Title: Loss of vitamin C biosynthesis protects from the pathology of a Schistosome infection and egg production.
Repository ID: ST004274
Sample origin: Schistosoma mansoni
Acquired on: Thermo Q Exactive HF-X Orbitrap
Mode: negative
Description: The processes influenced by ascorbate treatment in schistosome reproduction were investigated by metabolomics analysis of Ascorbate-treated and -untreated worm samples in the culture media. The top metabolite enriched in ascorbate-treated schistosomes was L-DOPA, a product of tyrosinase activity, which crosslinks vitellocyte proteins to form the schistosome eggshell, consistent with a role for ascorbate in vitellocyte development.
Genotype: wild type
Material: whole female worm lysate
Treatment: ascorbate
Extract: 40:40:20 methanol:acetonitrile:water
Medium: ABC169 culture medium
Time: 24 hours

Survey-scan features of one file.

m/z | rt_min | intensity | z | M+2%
610.057 | 10.17 | 9.6e4 | - | -
250.948 | 10.17 | 9.6e4 | - | -
156.991 | 10.18 | 1.4e6 | - | -
208.935 | 10.18 | 4.5e5 | - | -
313.004 | 10.18 | 4.0e5 | - | -
215.051 | 10.18 | 1.9e5 | - | -
361.045 | 10.18 | 1.7e5 | - | -
818.263 | 10.18 | 1.4e5 | 2 | -
209.030 | 10.18 | 1.2e5 | - | -
165.027 | 10.18 | 9.8e4 | - | -
77.040 | 10.18 | 9.0e4 | - | -
101.024 | 10.20 | 1.3e6 | 1 | -
172.958 | 10.20 | 1.1e6 | - | -
165.023 | 10.20 | 2.7e5 | - | -
246.981 | 10.20 | 1.0e5 | - | -
223.020 | 10.20 | 9.6e4 | - | -
210.992 | 10.22 | 2.2e6 | - | -
96.970 | 10.22 | 1.9e6 | - | -
588.075 | 10.22 | 7.9e5 | 1 | -
402.011 | 10.22 | 6.8e5 | 1 | -
232.925 | 10.22 | 1.1e5 | - | -
173.957 | 10.22 | 1.0e5 | - | -
275.089 | 10.24 | 1.4e6 | 1 | -
165.015 | 10.24 | 2.7e5 | - | -
206.968 | 10.24 | 1.6e5 | - | -
119.059 | 10.24 | 1.4e5 | - | -
348.105 | 10.24 | 1.3e5 | - | -
128.036 | 10.26 | 2.1e6 | - | -
194.906 | 10.26 | 4.6e5 | - | -
164.980 | 10.26 | 4.2e5 | 1 | 16
440.133 | 10.26 | 1.8e5 | - | -
899.290 | 10.26 | 1.4e5 | 2 | -
272.883 | 10.26 | 1.2e5 | - | -
262.963 | 10.28 | 5.2e5 | - | -
261.073 | 10.28 | 3.7e5 | - | -
288.959 | 10.28 | 3.5e5 | - | -
288.950 | 10.28 | 2.2e5 | - | -
226.942 | 10.28 | 2.0e5 | - | -
366.937 | 10.28 | 1.5e5 | - | -
340.940 | 10.28 | 1.0e5 | - | -
